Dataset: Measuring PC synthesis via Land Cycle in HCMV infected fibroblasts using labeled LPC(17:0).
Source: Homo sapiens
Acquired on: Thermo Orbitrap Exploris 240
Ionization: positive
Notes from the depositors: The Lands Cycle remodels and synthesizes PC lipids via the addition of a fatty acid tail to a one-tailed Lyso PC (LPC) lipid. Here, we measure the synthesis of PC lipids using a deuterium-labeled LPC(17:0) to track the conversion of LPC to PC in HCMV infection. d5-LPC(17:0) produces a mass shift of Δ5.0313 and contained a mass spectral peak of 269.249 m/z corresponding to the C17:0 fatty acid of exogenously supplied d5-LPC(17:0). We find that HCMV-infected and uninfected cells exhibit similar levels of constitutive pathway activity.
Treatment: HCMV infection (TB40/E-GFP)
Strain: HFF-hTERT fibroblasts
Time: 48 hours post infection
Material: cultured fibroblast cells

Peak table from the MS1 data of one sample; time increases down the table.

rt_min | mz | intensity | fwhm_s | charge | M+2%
1.18 | 513.8425 | 1.4e5 | 5 | - | -
1.43 | 658.5108 | 5.9e4 | 6 | - | -
1.44 | 428.6994 | 9.7e4 | 16 | - | -
1.44 | 761.6586 | 6.3e4 | 10 | - | -
1.44 | 865.4214 | 6.2e4 | 14 | - | -
1.44 | 1070.2126 | 6.1e4 | 5 | - | -
1.44 | 625.2362 | 6.0e4 | 19 | - | -
1.45 | 770.5336 | 3.3e5 | 11 | - | -
1.45 | 900.3552 | 2.5e5 | 12 | - | -
1.45 | 769.5726 | 2.1e5 | 12 | - | -
1.45 | 781.4801 | 2.0e5 | 15 | - | -
1.45 | 604.5722 | 1.9e5 | 14 | - | -
1.45 | 902.3521 | 1.8e5 | 12 | - | -
1.45 | 762.6199 | 1.7e5 | 11 | - | -
1.45 | 781.4429 | 1.6e5 | 11 | - | -
1.45 | 768.5365 | 1.5e5 | 8 | - | -
1.45 | 836.4054 | 9.3e4 | 15 | - | -
1.45 | 752.7091 | 8.7e4 | 8 | - | -
1.45 | 662.5181 | 8.0e4 | 3 | - | -
1.45 | 781.9608 | 8.0e4 | 3 | - | -
1.45 | 952.3226 | 7.5e4 | 10 | - | -
1.45 | 1281.2900 | 7.1e4 | 12 | - | -
1.45 | 258.8177 | 6.7e4 | 16 | - | -
1.45 | 813.4544 | 6.3e4 | 25 | - | -
1.45 | 1284.2484 | 6.1e4 | 12 | - | -
1.45 | 1325.1723 | 5.8e4 | 12 | - | -
1.45 | 801.5465 | 5.7e4 | 13 | - | -
1.45 | 436.6877 | 5.5e4 | 9 | - | -
1.45 | 1274.3376 | 5.4e4 | 4 | - | -
1.45 | 1068.2150 | 5.3e4 | 5 | - | -
1.47 | 777.4860 | 3.9e5 | 14 | - | -
1.47 | 842.3967 | 2.8e5 | 9 | - | -
1.47 | 666.5247 | 2.3e5 | 12 | 1 | -
1.47 | 548.6108 | 2.2e5 | 15 | - | -
1.47 | 1305.1059 | 2.1e5 | 9 | - | -
1.47 | 724.4830 | 2.0e5 | 12 | 1 | 77
1.47 | 1291.2007 | 1.8e5 | 8 | - | -
1.47 | 550.6078 | 1.8e5 | 15 | - | -
1.47 | 546.6137 | 1.8e5 | 14 | - | -
1.47 | 776.5244 | 1.6e5 | 11 | - | -
1.47 | 1296.1565 | 1.5e5 | 11 | - | -
1.47 | 1298.1534 | 1.5e5 | 11 | - | -
1.47 | 1293.1982 | 1.5e5 | 11 | - | -
1.47 | 962.3079 | 1.4e5 | 12 | - | -
1.47 | 1288.2429 | 1.4e5 | 9 | - | -
1.47 | 760.6229 | 1.3e5 | 10 | - | -
1.47 | 1290.2395 | 1.3e5 | 7 | - | -
1.47 | 758.6259 | 1.2e5 | 7 | - | -
1.47 | 763.5812 | 9.8e4 | 9 | - | -
1.47 | 486.6581 | 9.8e4 | 9 | - | -
1.47 | 783.4771 | 9.7e4 | 9 | - | -
1.47 | 457.7154 | 9.6e4 | 16 | - | -
1.47 | 370.7408 | 9.6e4 | 10 | - | -
1.47 | 810.4220 | 8.5e4 | 10 | - | -
1.47 | 633.5881 | 8.4e4 | 16 | - | -
1.47 | 1276.3340 | 7.9e4 | 7 | - | -
1.47 | 1045.2884 | 7.8e4 | 14 | - | -
1.47 | 602.5751 | 7.8e4 | 16 | - | -
1.47 | 1076.2289 | 7.8e4 | 10 | - | -
1.47 | 1287.2818 | 7.5e4 | 12 | - | -
1.47 | 1279.2932 | 7.0e4 | 10 | - | -
1.47 | 949.3646 | 6.8e4 | 7 | - | -
1.47 | 778.5215 | 6.6e4 | 15 | - | -
1.47 | 964.3052 | 6.5e4 | 14 | - | -
1.47 | 1297.1184 | 6.5e4 | 7 | - | -
1.47 | 1072.2346 | 6.0e4 | 9 | - | -
1.47 | 544.6167 | 5.7e4 | 16 | - | -
1.47 | 870.3769 | 5.7e4 | 5 | 1 | -
1.47 | 806.5023 | 5.5e4 | 18 | - | -
1.48 | 784.4385 | 5.6e5 | 16 | 1 | 63
1.48 | 1306.0672 | 3.5e5 | 11 | - | -
1.48 | 772.5306 | 3.3e5 | 13 | - | -
1.48 | 1310.0612 | 3.2e5 | 12 | - | -
1.48 | 774.5277 | 2.8e5 | 12 | - | -
1.48 | 606.5693 | 2.5e5 | 20 | - | -
1.48 | 1312.0582 | 2.3e5 | 13 | - | -
1.48 | 608.5662 | 2.1e5 | 22 | - | -
1.48 | 838.4026 | 2.1e5 | 13 | - | -
1.48 | 765.5783 | 2.0e5 | 10 | - | -
1.48 | 488.6551 | 1.9e5 | 17 | - | -
1.48 | 1303.1089 | 1.8e5 | 12 | - | -
1.48 | 896.3611 | 1.7e5 | 13 | - | -
1.48 | 1300.1506 | 1.7e5 | 8 | - | -
1.48 | 1301.1116 | 1.6e5 | 9 | - | -
1.48 | 662.5305 | 1.6e5 | 14 | - | -
1.48 | 492.6491 | 1.5e5 | 16 | - | -
1.48 | 372.7379 | 1.5e5 | 16 | - | -
1.48 | 1314.0554 | 1.4e5 | 13 | - | -
1.48 | 256.8206 | 1.3e5 | 13 | - | -
1.48 | 1295.1954 | 1.3e5 | 11 | - | -
1.48 | 771.5697 | 1.3e5 | 11 | - | -
1.48 | 1302.1463 | 1.1e5 | 10 | - | -
1.48 | 1041.2946 | 1.1e5 | 18 | - | -
1.48 | 811.4208 | 1.1e5 | 11 | - | -
1.48 | 812.4193 | 1.1e5 | 9 | 1 | 49
1.48 | 1283.2868 | 1.1e5 | 9 | - | -
1.48 | 1299.1144 | 1.1e5 | 9 | - | -
1.48 | 983.3355 | 1.1e5 | 14 | - | -
1.48 | 1292.2366 | 1.0e5 | 7 | - | -
1.48 | 1297.1920 | 9.6e4 | 7 | - | -
1.48 | 755.6675 | 9.4e4 | 10 | - | -
1.48 | 955.8360 | 9.3e4 | 6 | 1 | -
1.48 | 728.4772 | 8.9e4 | 11 | - | -
1.48 | 1043.2917 | 8.8e4 | 16 | - | -
1.48 | 575.6295 | 8.7e4 | 15 | - | -
1.48 | 1366.0225 | 8.6e4 | 9 | - | -
1.48 | 1316.0517 | 8.4e4 | 10 | - | -
1.48 | 759.6617 | 8.4e4 | 11 | - | -
1.48 | 780.9622 | 8.4e4 | 6 | - | -
1.48 | 693.5433 | 8.3e4 | 20 | - | -
1.48 | 1278.3319 | 8.0e4 | 9 | - | -
1.48 | 802.5081 | 7.9e4 | 11 | - | -
1.48 | 515.6740 | 7.6e4 | 19 | - | -
1.48 | 459.7125 | 7.3e4 | 15 | - | -
1.48 | 804.5053 | 7.3e4 | 11 | - | -
1.48 | 754.7062 | 7.2e4 | 9 | - | -
1.48 | 517.6711 | 7.1e4 | 21 | - | -
1.48 | 955.3557 | 6.9e4 | 10 | - | -
1.48 | 376.7320 | 6.7e4 | 11 | - | -
1.48 | 1330.1270 | 6.5e4 | 15 | - | -
1.48 | 670.5188 | 6.4e4 | 8 | - | -
1.48 | 750.7121 | 6.3e4 | 7 | - | -
1.48 | 1331.0893 | 6.0e4 | 15 | - | -
1.48 | 792.5970 | 6.0e4 | 10 | - | -
1.48 | 750.4669 | 5.7e4 | 6 | - | -
1.48 | 773.5662 | 5.6e4 | 10 | - | -
1.48 | 612.5603 | 5.4e4 | 12 | - | -
1.48 | 1292.1621 | 5.2e4 | 9 | - | -
1.50 | 780.4444 | 6.2e5 | 16 | - | -
1.50 | 775.4889 | 3.2e5 | 12 | - | -
1.50 | 778.4473 | 3.1e5 | 16 | 1 | -
1.50 | 1308.0644 | 3.0e5 | 13 | - | -
1.50 | 840.3995 | 2.7e5 | 9 | - | -
1.50 | 430.6965 | 2.5e5 | 17 | - | -
1.50 | 432.6936 | 2.5e5 | 12 | - | -
1.50 | 898.3581 | 2.3e5 | 14 | - | -
1.50 | 767.5755 | 2.2e5 | 13 | - | -
1.50 | 664.5275 | 2.1e5 | 12 | - | -
1.50 | 1304.0702 | 1.8e5 | 12 | - | -
1.50 | 1016.2727 | 1.7e5 | 15 | - | -
1.50 | 954.3201 | 1.7e5 | 16 | - | -
1.50 | 788.4326 | 1.4e5 | 16 | - | -
1.50 | 254.8236 | 1.1e5 | 18 | - | -
1.50 | 757.6646 | 1.1e5 | 10 | - | -
1.50 | 1286.2460 | 1.1e5 | 9 | - | -
1.50 | 752.4636 | 1.0e5 | 9 | 1 | 106
1.50 | 691.5464 | 9.6e4 | 16 | - | -
1.50 | 799.5494 | 9.4e4 | 10 | - | -
1.50 | 1313.2637 | 9.2e4 | 5 | - | -
1.50 | 923.3798 | 9.1e4 | 8 | - | -
1.50 | 1289.2035 | 8.9e4 | 7 | - | -
1.50 | 1332.1240 | 8.1e4 | 9 | - | -
1.50 | 1280.3286 | 8.1e4 | 7 | - | -
1.50 | 1370.0169 | 7.9e4 | 9 | - | -
1.50 | 1309.0997 | 7.9e4 | 10 | - | -
1.50 | 954.8379 | 7.2e4 | 7 | - | -
1.50 | 399.7570 | 6.8e4 | 24 | - | -
1.50 | 494.6461 | 6.7e4 | 15 | - | -
1.50 | 637.5822 | 5.9e4 | 8 | - | -
1.50 | 794.5944 | 5.9e4 | 16 | - | -
1.50 | 1308.3084 | 5.5e4 | 7 | - | -
1.50 | 749.5048 | 5.4e4 | 16 | - | -
1.50 | 946.4063 | 5.4e4 | 7 | - | -
1.50 | 1099.2538 | 5.3e4 | 13 | - | -
1.51 | 779.4831 | 3.5e5 | 13 | - | -
1.51 | 956.3171 | 2.8e5 | 13 | 1 | 108
1.51 | 960.3111 | 2.6e5 | 12 | - | -
1.51 | 722.4860 | 1.6e5 | 12 | 1 | -
1.51 | 1014.2754 | 1.5e5 | 14 | - | -
1.51 | 764.6168 | 1.4e5 | 11 | - | -
1.51 | 668.5218 | 1.4e5 | 14 | - | -
1.51 | 434.6905 | 1.2e5 | 11 | - | -
1.51 | 1020.2663 | 1.2e5 | 9 | - | -
1.51 | 1012.2786 | 1.2e5 | 16 | - | -
1.51 | 1307.1029 | 1.1e5 | 12 | - | -
1.51 | 374.7350 | 1.1e5 | 13 | - | -
1.51 | 1364.0263 | 9.0e4 | 10 | - | -
1.51 | 766.6139 | 8.9e4 | 10 | - | -
1.51 | 867.4184 | 8.7e4 | 10 | - | -
1.51 | 951.3617 | 8.4e4 | 9 | 1 | 92
1.51 | 1285.2842 | 8.3e4 | 7 | - | -
1.51 | 894.3641 | 7.8e4 | 18 | - | -
1.51 | 1132.1901 | 7.4e4 | 14 | - | -
1.51 | 1134.1871 | 6.6e4 | 16 | - | -
1.51 | 987.3299 | 6.4e4 | 13 | - | -
1.51 | 751.4650 | 5.7e4 | 12 | - | -
1.51 | 778.9655 | 5.6e4 | 7 | - | -
1.51 | 869.4155 | 5.5e4 | 12 | - | -
1.52 | 490.6521 | 2.1e5 | 19 | - | -
1.52 | 844.3937 | 1.2e5 | 12 | - | -
1.52 | 776.4503 | 1.1e5 | 9 | - | -
1.52 | 1074.2321 | 9.5e4 | 11 | - | -
1.52 | 1302.0743 | 9.4e4 | 11 | - | -
1.52 | 805.4663 | 9.1e4 | 21 | - | -
1.52 | 1368.0199 | 9.1e4 | 10 | - | -
1.52 | 1335.0826 | 8.6e4 | 17 | - | -
1.52 | 927.3739 | 8.5e4 | 7 | - | -
1.52 | 925.3769 | 7.5e4 | 14 | - | -
1.52 | 1322.2138 | 6.5e4 | 7 | - | -
1.52 | 1323.1750 | 6.5e4 | 7 | - | -
1.52 | 577.6266 | 5.5e4 | 12 | - | -
1.54 | 809.4603 | 1.7e5 | 16 | - | -
1.54 | 1018.2696 | 1.5e5 | 16 | - | -
1.54 | 610.5632 | 1.2e5 | 16 | - | -
1.54 | 985.3329 | 1.0e5 | 15 | - | -
1.54 | 1294.1594 | 1.0e5 | 12 | - | -
1.54 | 552.6048 | 9.3e4 | 14 | - | -
1.54 | 1337.0800 | 8.9e4 | 12 | - | -
1.54 | 720.4889 | 7.7e4 | 11 | - | -
1.54 | 689.5495 | 6.4e4 | 14 | - | -
1.54 | 1310.3066 | 5.8e4 | 7 | - | -
1.54 | 1425.9786 | 5.8e4 | 7 | - | -
1.54 | 693.5067 | 5.8e4 | 5 | - | -
1.54 | 929.3712 | 5.5e4 | 12 | - | -
1.54 | 1326.1317 | 5.4e4 | 11 | - | -
1.54 | 846.3907 | 5.4e4 | 16 | - | -
1.54 | 519.6681 | 5.2e4 | 9 | - | -
1.55 | 257.0994 | 1.9e5 | 5 | - | -
1.55 | 773.4919 | 1.7e5 | 15 | - | -
1.55 | 520.1687 | 1.6e5 | 16 | - | -
1.55 | 811.4574 | 1.3e5 | 21 | - | -
1.55 | 904.3492 | 9.5e4 | 12 | - | -
1.55 | 1333.0858 | 9.3e4 | 14 | - | -
1.55 | 635.5851 | 9.1e4 | 21 | - | -
1.55 | 792.4703 | 8.5e4 | 16 | - | -
1.55 | 1136.1840 | 7.9e4 | 10 | - | -
1.55 | 790.4295 | 7.5e4 | 14 | - | -
1.55 | 631.5911 | 7.5e4 | 21 | - | -
1.55 | 1339.0770 | 7.0e4 | 9 | - | -
1.55 | 685.2835 | 6.6e4 | 11 | - | -
1.55 | 1315.2615 | 6.4e4 | 12 | - | -
1.55 | 289.1620 | 6.0e4 | 11 | - | -
1.55 | 742.5436 | 5.3e4 | 9 | - | -
1.55 | 796.5912 | 5.3e4 | 4 | - | -
1.56 | 229.1046 | 4.0e5 | 18 | - | -
1.56 | 217.1046 | 1.2e5 | 12 | - | -
1.56 | 573.6327 | 7.2e4 | 20 | - | -
1.56 | 1328.1294 | 5.9e4 | 8 | - | -
1.56 | 1320.2167 | 5.5e4 | 12 | - | -
1.56 | 1130.1931 | 5.3e4 | 10 | - | -
1.58 | 353.2222 | 1.5e5 | 18 | 1 | -
1.58 | 251.0889 | 8.7e4 | 10 | - | -
1.58 | 694.6138 | 6.1e4 | 13 | - | -
1.58 | 1039.2973 | 6.0e4 | 12 | - | -
1.58 | 616.5979 | 5.4e4 | 14 | - | -
1.59 | 752.5723 | 6.3e4 | 18 | - | -
1.59 | 273.1308 | 6.1e4 | 14 | - | -
1.59 | 751.5018 | 5.5e4 | 17 | - | -
1.60 | 287.1464 | 2.8e5 | 16 | - | -
1.60 | 211.0941 | 1.1e5 | 23 | - | -
1.60 | 216.9226 | 1.1e5 | 17 | - | -
1.60 | 367.1321 | 1.0e5 | 21 | - | -
1.60 | 370.2951 | 7.8e4 | 18 | - | -
1.60 | 794.4676 | 5.9e4 | 22 | - | -
1.60 | 521.1721 | 5.7e4 | 12 | - | -
1.60 | 558.6394 | 5.2e4 | 15 | - | -
1.60 | 453.2247 | 5.2e4 | 21 | - | -
1.62 | 807.4633 | 1.5e5 | 24 | - | -
1.62 | 257.0995 | 1.5e5 | 14 | - | -
1.62 | 357.2828 | 8.3e4 | 19 | - | -
1.62 | 981.3388 | 8.3e4 | 14 | - | -
1.62 | 790.4734 | 7.3e4 | 21 | - | -
1.62 | 797.5525 | 6.2e4 | 16 | - | -
1.62 | 285.1307 | 6.0e4 | 19 | - | -
1.63 | 227.0863 | 1.4e5 | 16 | - | -
1.63 | 413.2661 | 1.1e5 | 21 | - | -
1.63 | 238.1413 | 8.4e4 | 17 | - | -
1.63 | 440.7254 | 6.0e4 | 16 | - | -
1.65 | 231.0988 | 6.0e4 | 9 | - | -
1.66 | 281.1742 | 1.6e5 | 4 | - | -
1.66 | 223.0941 | 1.3e5 | 16 | - | -
1.66 | 226.9515 | 9.0e4 | 20 | - | -
1.67 | 317.1742 | 3.7e5 | 14 | 1 | -
1.67 | 356.2795 | 2.9e5 | 21 | - | -
1.67 | 345.1883 | 2.5e5 | 13 | - | -
1.67 | 329.1933 | 2.1e5 | 15 | - | -
1.67 | 257.1359 | 2.0e5 | 15 | - | -
1.67 | 259.1323 | 1.8e5 | 14 | - | -
1.67 | 233.0783 | 1.5e5 | 6 | - | -
1.67 | 423.2141 | 1.2e5 | 24 | - | -
1.67 | 271.1515 | 1.2e5 | 17 | - | -
1.67 | 253.1046 | 1.2e5 | 17 | - | -
1.67 | 375.2161 | 1.0e5 | 6 | - | -
1.67 | 255.1202 | 9.9e4 | 16 | - | -
1.67 | 239.0890 | 8.7e4 | 17 | - | -
1.67 | 201.0905 | 8.5e4 | 16 | - | -
1.67 | 213.1097 | 7.8e4 | 18 | - | -
1.67 | 329.1569 | 5.8e4 | 12 | - | -
1.67 | 335.1253 | 5.8e4 | 21 | - | -
1.67 | 586.7288 | 5.4e4 | 13 | - | -
1.69 | 389.2510 | 3.2e5 | 12 | 1 | -
1.69 | 315.1777 | 3.1e5 | 15 | 1 | -
1.69 | 489.2246 | 1.2e5 | 27 | - | -
1.69 | 810.5308 | 7.4e4 | 11 | - | -
1.69 | 271.1151 | 7.2e4 | 10 | - | -
1.69 | 227.0890 | 7.1e4 | 15 | - | -
1.69 | 251.1853 | 6.9e4 | 20 | - | -
1.69 | 245.0976 | 5.8e4 | 18 | - | -
1.70 | 284.9610 | 7.1e4 | 21 | - | -
1.70 | 453.1754 | 6.2e4 | 12 | - | -
1.70 | 471.2139 | 6.1e4 | 27 | - | -
1.70 | 400.8274 | 5.7e4 | 5 | - | -
1.70 | 333.1308 | 5.6e4 | 17 | - | -
1.71 | 235.0940 | 5.9e5 | 20 | - | -
1.71 | 281.1747 | 1.9e5 | 5 | - | -
1.71 | 233.0784 | 1.6e5 | 9 | - | -
1.71 | 431.0947 | 9.8e4 | 25 | - | -
1.71 | 243.1202 | 8.7e4 | 15 | - | -
1.71 | 309.1267 | 6.3e4 | 25 | - | -
1.73 | 252.1570 | 2.5e5 | 20 | - | -
1.73 | 225.1097 | 2.1e5 | 21 | - | -
1.73 | 269.1358 | 1.0e5 | 21 | - | -
1.73 | 209.0784 | 8.7e4 | 23 | - | -
1.73 | 286.9581 | 8.1e4 | 21 | - | -
1.73 | 281.1358 | 7.4e4 | 24 | - | -
1.73 | 321.0943 | 6.3e4 | 14 | - | -
1.74 | 384.2956 | 3.7e5 | 24 | 1 | 21
1.74 | 237.1097 | 1.2e5 | 22 | - | -
1.74 | 359.2041 | 1.1e5 | 15 | - | -
1.74 | 209.1148 | 1.0e5 | 20 | - | -
1.74 | 279.1201 | 6.7e4 | 17 | - | -
1.74 | 345.1672 | 6.2e4 | 10 | - | -
1.74 | 398.2749 | 5.5e4 | 19 | - | -
1.76 | 282.2039 | 1.7e5 | 15 | - | -
1.76 | 373.2196 | 1.4e5 | 12 | - | -
1.76 | 227.1254 | 7.9e4 | 21 | - | -
1.76 | 293.1358 | 7.6e4 | 18 | - | -
1.76 | 425.2146 | 6.5e4 | 18 | - | -
1.76 | 251.1637 | 6.0e4 | 16 | - | -
1.77 | 367.2690 | 5.6e5 | 22 | - | -
1.77 | 241.1046 | 1.1e5 | 17 | - | -
1.77 | 267.1565 | 8.7e4 | 23 | - | -
1.77 | 279.1564 | 8.2e4 | 19 | - | -
1.77 | 236.0974 | 8.1e4 | 19 | - | -
1.77 | 283.1514 | 7.9e4 | 15 | - | -
1.77 | 363.1777 | 7.7e4 | 13 | - | -
1.77 | 363.1567 | 7.5e4 | 24 | - | -
1.77 | 443.3407 | 6.5e4 | 21 | - | -
1.77 | 531.2716 | 5.3e4 | 23 | - | -
1.78 | 251.1253 | 1.5e5 | 22 | - | -
1.78 | 347.1828 | 1.2e5 | 7 | - | -
1.78 | 375.1778 | 8.7e4 | 10 | - | -
1.78 | 316.1777 | 8.5e4 | 15 | - | -
1.78 | 211.1307 | 7.3e4 | 22 | - | -
1.80 | 261.1096 | 2.3e5 | 12 | - | -
1.80 | 483.2716 | 1.1e5 | 24 | - | -
1.80 | 263.1639 | 6.1e4 | 13 | - | -
1.80 | 359.1828 | 5.5e4 | 14 | - | -
1.80 | 309.1672 | 5.2e4 | 18 | - | -
1.81 | 368.2722 | 1.2e5 | 21 | - | -
1.81 | 207.1379 | 7.7e4 | 30 | - | -
1.81 | 255.1568 | 5.7e4 | 15 | - | -
1.82 | 442.3374 | 2.2e5 | 23 | - | -
1.82 | 281.1747 | 2.0e5 | 7 | - | -
1.82 | 250.1777 | 1.6e5 | 14 | - | -
1.82 | 354.2485 | 9.1e4 | 20 | - | -
1.82 | 295.1514 | 8.1e4 | 22 | - | -
1.82 | 382.2799 | 8.0e4 | 16 | - | -
1.82 | 307.1514 | 5.9e4 | 19 | - | -
1.84 | 412.2904 | 9.9e4 | 21 | - | -
1.84 | 251.1634 | 7.5e4 | 7 | - | -
1.84 | 217.1070 | 7.2e4 | 28 | - | -
1.84 | 287.1641 | 6.7e4 | 22 | - | -
1.85 | 263.1253 | 5.2e4 | 13 | - | -
1.86 | 265.1409 | 1.3e5 | 21 | - | -
1.86 | 277.1407 | 1.1e5 | 12 | - | -
1.86 | 311.1464 | 5.6e4 | 24 | - | -
1.88 | 319.1514 | 2.3e5 | 20 | - | -
1.88 | 361.1984 | 1.5e5 | 18 | - | -
1.88 | 265.1772 | 1.3e5 | 8 | - | -
1.88 | 239.1254 | 1.2e5 | 16 | - | -
1.88 | 245.0784 | 1.1e5 | 15 | - | -
1.88 | 253.1410 | 8.6e4 | 24 | - | -
1.88 | 823.3139 | 8.1e4 | 9 | - | -
1.88 | 293.1722 | 7.4e4 | 17 | - | -
1.88 | 303.1572 | 6.6e4 | 11 | - | -
1.89 | 441.2246 | 2.1e5 | 25 | 1 | -
1.89 | 237.1461 | 1.2e5 | 15 | - | -
1.89 | 381.1672 | 1.1e5 | 21 | - | -
1.89 | 219.0967 | 7.2e4 | 16 | - | -
1.89 | 239.1641 | 5.3e4 | 24 | - | -
1.89 | 225.1483 | 5.2e4 | 13 | - | -
1.91 | 440.2120 | 2.8e5 | 10 | 1 | -
1.91 | 345.2034 | 2.0e5 | 14 | - | -
1.91 | 217.0811 | 8.1e4 | 23 | - | -
1.91 | 307.1877 | 6.8e4 | 22 | - | -
1.91 | 239.1627 | 5.9e4 | 18 | - | -
1.92 | 317.1358 | 1.5e5 | 9 | - | -
1.92 | 223.1304 | 1.1e5 | 16 | - | -
1.92 | 309.2033 | 8.7e4 | 7 | - | -
1.92 | 218.1539 | 8.0e4 | 25 | - | -
1.92 | 254.2114 | 7.4e4 | 7 | - | -
1.92 | 209.1536 | 7.0e4 | 24 | - | -
1.92 | 311.2191 | 6.4e4 | 9 | - | -
1.92 | 377.1934 | 6.3e4 | 23 | - | -
1.92 | 291.1566 | 5.4e4 | 32 | - | -
1.92 | 247.1071 | 5.4e4 | 13 | - | -
1.92 | 225.1469 | 5.3e4 | 16 | - | -
1.93 | 274.2740 | 1.6e5 | 4 | - | -
1.93 | 333.1670 | 1.3e5 | 11 | - | -
